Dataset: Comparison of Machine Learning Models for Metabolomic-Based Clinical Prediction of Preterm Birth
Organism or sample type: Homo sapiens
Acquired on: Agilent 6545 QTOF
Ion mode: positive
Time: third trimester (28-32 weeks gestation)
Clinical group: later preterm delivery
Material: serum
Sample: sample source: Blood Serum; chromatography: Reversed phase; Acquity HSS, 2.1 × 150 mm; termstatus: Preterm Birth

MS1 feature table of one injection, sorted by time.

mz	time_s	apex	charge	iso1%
132.004	459	1.6e3	-	-
288.289	460	1.5e3	-	-
249.109	460	9.1e2	-	-
98.096	460	3.1e3	-	-
277.140	461	2.7e3	1	13
244.263	461	1.6e3	-	-
68.993	461	1.3e3	-	-
186.091	461	5.5e2	-	-
349.161	461	5.4e2	-	-
315.215	462	2.2e3	1	21
203.104	462	1.7e3	-	-
267.156	462	8.4e2	-	-
198.185	462	5.7e2	-	-
425.243	462	5.5e2	-	-
469.268	462	5.4e2	-	-
206.117	462	1.6e3	-	-
289.141	462	1.2e3	-	-
219.135	462	8.2e2	-	-
519.291	463	1.3e3	-	-
181.122	463	1.0e3	-	-
288.645	463	7.9e2	-	-
541.272	463	7.2e2	-	-
241.177	463	6.3e2	-	-
316.187	463	5.6e2	-	-
279.156	463	4.0e3	1	19
253.140	463	2.1e3	1	15
395.202	463	8.8e2	-	-
343.294	463	7.0e2	-	-
231.062	463	1.5e3	-	-
163.038	463	6.1e2	-	-
383.166	463	5.4e2	-	-
229.264	464	2.6e3	1	19
268.187	464	2.2e3	1	17
252.183	464	6.0e2	-	-
297.129	464	1.3e3	-	-
237.146	464	1.3e3	-	-
397.182	464	8.5e2	-	-
271.189	465	3.8e3	1	19
208.133	465	3.6e3	1	15
289.200	465	3.4e3	1	16
184.591	465	1.7e3	2	29
281.172	465	1.4e3	-	-
333.164	465	1.2e3	-	-
164.077	465	9.4e2	-	-
229.199	465	7.6e2	-	-
180.101	465	9.0e2	-	-
441.208	466	8.0e2	-	-
302.268	467	1.3e3	-	-
255.167	467	4.2e3	1	11
363.213	467	9.3e2	-	-
172.169	469	1.5e3	-	-
283.150	469	1.1e3	-	-
235.130	469	8.0e2	-	-
313.161	470	1.1e3	-	-
405.187	470	1.1e3	-	-
139.581	470	6.2e2	-	-
180.136	471	2.0e3	-	-
119.067	471	6.5e2	-	-
295.188	471	5.8e2	-	-
244.263	471	2.6e3	-	-
250.114	471	1.3e3	2	27
209.114	471	9.6e2	-	-
443.263	471	7.8e2	-	-
461.272	471	8.8e2	1	33
359.181	471	6.9e2	-	-
252.229	471	6.1e2	-	-
253.177	472	3.8e3	1	12
247.166	472	1.3e3	-	-
251.125	472	1.9e3	-	-
411.198	472	2.2e3	1	23
623.390	472	1.1e3	1	27
200.164	472	7.1e2	-	-
393.187	472	5.5e2	-	-
304.284	473	2.6e3	1	17
286.273	473	8.8e2	-	-
423.197	473	8.7e2	-	-
579.363	473	1.7e3	1	24
223.063	473	7.7e2	-	-
293.135	473	1.1e3	-	-
491.314	474	3.6e3	-	-
535.339	474	2.5e3	1	21
601.365	474	9.8e2	2	62
579.853	474	7.5e2	-	-
557.339	474	1.5e3	2	53
448.294	474	9.1e2	-	-
322.200	475	1.7e3	1	22
492.318	475	7.5e2	-	-
513.313	475	1.8e3	-	-
344.182	475	5.6e2	-	-
295.151	475	2.1e3	-	-
583.253	475	1.4e3	1	35
535.827	475	8.6e2	-	-
489.171	475	6.5e2	-	-
667.418	475	5.5e2	-	-
309.166	476	1.3e3	-	-
315.213	476	1.5e3	1	17
491.801	476	9.9e2	-	-
413.135	477	2.8e3	1	22
150.016	477	2.2e3	-	-
178.014	477	1.7e3	2	28
459.068	477	1.2e3	-	-
633.254	477	1.2e3	1	34
162.038	477	1.1e3	-	-
513.815	477	9.1e2	2	37
179.514	477	6.3e2	-	-
347.040	477	2.1e3	2	38
469.287	477	1.9e3	2	48
150.513	477	9.3e2	-	-
171.026	477	8.2e2	-	-
219.047	477	2.8e3	1	17
302.999	477	2.1e3	-	-
180.963	477	2.0e3	-	-
158.519	477	1.6e3	2	24
129.001	477	1.2e3	-	-
175.024	477	9.3e2	-	-
180.012	477	8.5e2	-	-
236.073	477	6.3e2	-	-
125.005	477	6.0e2	-	-
302.268	478	4.2e3	1	19
359.239	478	1.8e3	1	18
179.013	478	1.7e3	-	-
319.988	478	7.2e2	-	-
249.109	478	7.7e2	-	-
303.156	478	1.2e3	-	-
425.762	478	6.5e2	-	-
292.188	478	5.9e2	-	-
385.220	479	2.0e3	1	25
367.210	479	1.4e3	1	27
212.088	479	9.9e2	-	-
225.195	479	1.8e3	1	17
379.208	479	9.3e2	-	-
323.181	479	7.6e2	-	-
247.177	480	7.5e2	-	-
172.169	480	3.0e3	1	15
439.229	480	7.5e2	-	-
286.273	480	2.2e3	1	18
425.260	480	1.5e3	-	-
294.203	480	1.4e3	-	-
447.775	480	7.4e2	-	-
205.119	481	9.3e2	-	-
272.221	481	5.6e2	-	-
249.145	481	1.7e3	1	18
255.158	481	1.3e3	-	-
273.145	481	7.1e2	-	-
265.104	482	1.7e3	1	15
369.187	483	6.9e2	-	-
160.957	483	6.7e2	-	-
223.130	483	6.3e2	-	-
520.302	483	5.8e2	-	-
225.148	483	7.9e2	-	-
397.182	483	6.5e2	-	-
381.233	483	5.6e2	-	-
247.130	483	2.0e3	-	-
272.258	484	1.2e3	-	-
275.184	484	7.8e2	-	-
209.153	485	1.1e3	-	-
125.986	485	3.3e3	-	-
289.140	485	2.3e3	1	18
332.182	485	8.2e2	-	-
261.109	485	7.5e2	-	-
353.192	486	1.8e3	1	22
461.270	486	7.0e2	-	-
307.187	486	4.0e3	1	17
178.122	487	1.5e3	-	-
311.182	487	9.4e2	-	-
403.257	487	8.2e2	-	-
254.084	487	5.5e2	-	-
417.244	487	7.7e2	-	-
61.007	488	9.9e2	-	-
425.213	488	3.3e3	1	18
101.949	488	1.7e3	-	-
281.135	488	7.1e2	-	-
265.104	488	3.1e3	-	-
330.166	488	7.3e2	-	-
347.217	488	6.0e2	-	-
233.114	489	1.7e3	-	-
286.273	490	2.2e3	1	21
325.161	490	9.6e2	-	-
96.960	490	7.9e2	-	-
257.070	491	7.5e2	-	-
337.161	491	6.5e2	-	-
299.182	491	3.3e3	1	14
142.976	491	1.4e3	-	-
140.068	491	8.7e2	-	-
285.065	492	1.1e3	-	-
265.145	492	8.2e2	-	-
393.187	492	6.9e2	-	-
383.170	492	6.4e2	-	-
450.320	492	1.5e3	1	28
379.208	492	8.8e2	-	-
373.218	492	6.9e2	-	-
224.095	492	5.7e2	-	-
230.113	492	5.6e2	-	-
472.302	492	2.7e3	1	26
414.299	492	1.5e3	-	-
432.309	492	1.0e3	-	-
630.386	492	8.7e2	2	60
219.135	492	7.6e2	-	-
244.637	492	7.6e2	-	-
179.142	492	6.8e2	-	-
302.304	493	1.9e3	1	17
157.083	493	9.0e2	-	-
347.265	493	7.5e2	-	-
652.399	493	5.4e2	-	-
299.145	493	2.7e3	1	15
262.177	493	9.4e2	-	-
248.162	493	5.7e2	-	-
608.373	494	9.5e2	2	77
255.098	494	1.0e3	-	-
147.031	494	8.9e2	-	-
440.266	494	5.5e2	-	-
233.151	495	3.3e3	1	14
240.120	495	1.0e3	-	-
135.057	495	5.7e2	-	-
153.127	495	5.5e2	-	-
253.140	495	2.9e3	1	12
275.122	495	1.7e3	-	-
309.130	495	1.3e3	1	30
176.143	495	1.1e3	-	-
213.148	495	1.7e3	-	-
155.570	495	1.7e3	-	-
586.360	495	1.2e3	2	63
269.105	495	6.7e2	-	-
343.207	495	6.6e2	-	-
387.179	496	1.7e3	1	27
404.205	496	1.2e3	-	-
425.134	496	1.1e3	1	33
564.347	496	1.3e3	2	62
189.090	496	8.4e2	-	-
455.223	496	5.4e2	-	-
349.161	497	9.1e2	-	-
207.135	497	1.4e3	-	-
291.206	497	7.3e2	-	-
405.187	497	1.9e3	1	19
295.151	497	8.5e2	-	-
336.185	497	5.7e2	-	-
542.334	498	1.4e3	2	56
439.228	498	7.3e2	-	-
303.216	498	3.8e3	1	18
191.599	498	1.9e3	-	-
392.211	498	9.4e2	-	-
335.182	498	2.5e3	-	-
347.180	498	1.2e3	-	-
171.085	498	1.1e3	-	-
259.130	498	1.0e3	-	-
341.167	498	7.2e2	-	-
520.822	499	8.4e2	-	-
126.075	499	6.8e2	-	-
418.252	500	6.6e2	-	-
307.114	500	1.1e3	-	-
396.239	500	7.4e2	2	42
105.562	501	6.2e2	-	-
393.186	501	6.3e2	-	-
280.189	501	5.5e2	-	-
520.321	501	1.6e3	1	22
186.956	501	1.2e3	-	-
681.436	501	9.7e2	1	39
309.130	502	1.1e3	-	-
407.202	502	9.6e2	-	-
374.226	502	8.1e2	-	-
235.130	502	5.7e2	-	-
311.145	502	3.8e3	-	-
498.307	502	1.6e3	2	47
279.192	502	8.8e2	-	-
255.156	503	2.0e3	-	-
637.411	503	1.7e3	1	32
225.148	503	7.5e2	-	-
195.583	503	6.1e2	-	-
333.166	503	3.2e3	-	-
369.225	503	2.2e3	1	24
351.215	503	1.8e3	1	38
251.163	503	9.5e2	-	-
291.156	503	7.9e2	-	-
204.091	503	1.9e3	2	29
341.120	503	1.1e3	-	-
386.252	503	1.0e3	-	-
594.388	503	7.2e2	-	-
476.796	503	6.2e2	-	-
312.149	503	5.7e2	-	-
224.604	504	6.5e2	2	42
414.299	504	7.9e2	-	-
334.170	504	5.6e2	-	-
593.385	504	2.5e3	-	-
450.320	504	2.1e3	1	32
472.302	504	1.9e3	1	36
476.294	504	1.3e3	-	-
93.989	504	9.0e2	-	-
181.039	504	5.8e2	-	-
531.218	505	6.8e2	-	-
340.023	505	5.9e2	-	-
467.166	505	3.1e3	1	26
307.048	505	2.4e3	1	15
114.502	505	8.0e2	-	-
269.172	505	2.5e3	1	16
275.161	505	1.5e3	1	21
137.523	505	1.1e3	-	-
242.070	505	1.1e3	-	-
454.281	505	9.7e2	2	50
299.182	506	3.3e3	1	14
172.051	506	1.2e3	-	-
324.038	506	9.7e2	-	-
549.359	506	3.8e3	-	-
360.178	506	6.6e2	-	-
251.127	506	1.5e3	-	-
432.268	506	6.4e2	-	-
209.117	507	8.3e2	-	-
325.161	507	7.3e2	-	-
379.208	507	8.1e2	-	-
550.362	507	8.9e2	-	-
84.959	508	1.6e3	-	-
437.192	508	3.3e3	1	24
439.229	508	3.0e3	1	21
349.161	508	6.3e2	-	-
228.101	508	5.4e2	-	-
337.161	510	7.9e2	-	-
319.150	510	6.1e2	-	-
411.197	510	5.7e2	-	-
272.294	510	5.6e2	-	-
193.120	511	6.1e2	-	-
171.138	511	7.8e2	-	-
317.171	511	6.9e2	-	-
153.128	511	6.2e2	-	-
365.190	511	6.5e2	-	-
456.351	511	5.5e2	-	-
209.153	512	3.3e3	1	12
213.597	512	6.5e2	-	-
295.188	512	6.4e2	-	-
445.198	512	6.4e2	-	-
326.195	512	5.6e2	-	-
431.200	512	7.5e2	-	-
233.609	512	2.1e3	2	25
231.135	512	1.9e3	1	15
121.088	512	1.2e3	-	-
332.315	512	9.7e2	-	-
425.184	512	8.7e2	-	-
404.263	512	6.8e2	-	-
423.234	512	6.3e2	-	-
306.203	512	6.3e2	-	-
659.406	512	5.8e2	2	59
213.096	513	3.4e3	-	-
335.218	513	1.0e3	-	-
483.255	513	5.4e2	-	-
122.096	513	1.3e3	-	-
462.310	513	1.3e3	-	-
297.176	513	7.6e2	-	-
330.299	513	6.1e2	-	-
303.156	514	8.6e2	-	-
269.207	514	5.7e2	-	-
269.209	514	5.7e2	-	-
186.185	515	2.0e3	-	-
615.380	515	9.2e2	-	-
321.166	515	1.1e3	-	-
415.210	515	8.7e2	-	-
593.869	516	5.8e2	-	-
315.156	516	5.6e2	-	-
395.203	516	1.4e3	1	23
207.135	516	1.1e3	-	-
323.145	517	1.2e3	-	-
237.146	517	6.5e2	-	-
563.338	517	5.6e2	-	-
513.312	517	5.5e2	-	-
355.148	517	7.6e2	-	-
195.583	517	1.5e3	-	-
305.171	517	9.2e2	-	-
491.298	517	7.8e2	-	-
308.125	517	6.1e2	-	-
451.163	517	5.5e2	-	-
158.962	518	4.1e3	-	-
277.140	518	1.0e3	-	-
473.145	518	6.5e2	-	-
469.286	518	1.1e3	2	42
615.882	518	5.9e2	-	-
252.122	518	1.6e3	-	-
348.989	519	2.7e3	-	-
350.986	519	2.5e3	-	-
352.983	519	7.5e2	-	-
135.080	519	6.9e2	-	-
272.294	519	6.8e2	-	-
327.007	519	8.7e2	-	-
98.984	519	7.9e2	-	-
165.573	519	7.0e2	-	-
251.163	519	2.1e3	1	20
317.135	519	1.3e3	-	-
261.145	519	1.1e3	-	-
571.354	519	1.0e3	2	62
523.301	519	7.5e2	-	-
417.223	520	1.8e3	1	23
239.125	520	1.3e3	-	-
447.273	520	1.3e3	-	-
332.315	520	9.0e2	-	-
212.200	520	7.3e2	-	-
289.177	520	1.8e3	1	18
128.951	520	1.4e3	-	-
329.004	520	6.7e2	-	-
217.121	520	6.6e2	-	-
258.279	520	2.9e3	-	-
373.255	520	1.9e3	1	25
407.202	520	1.6e3	1	22
269.171	520	1.1e3	-	-
339.213	520	9.7e2	-	-
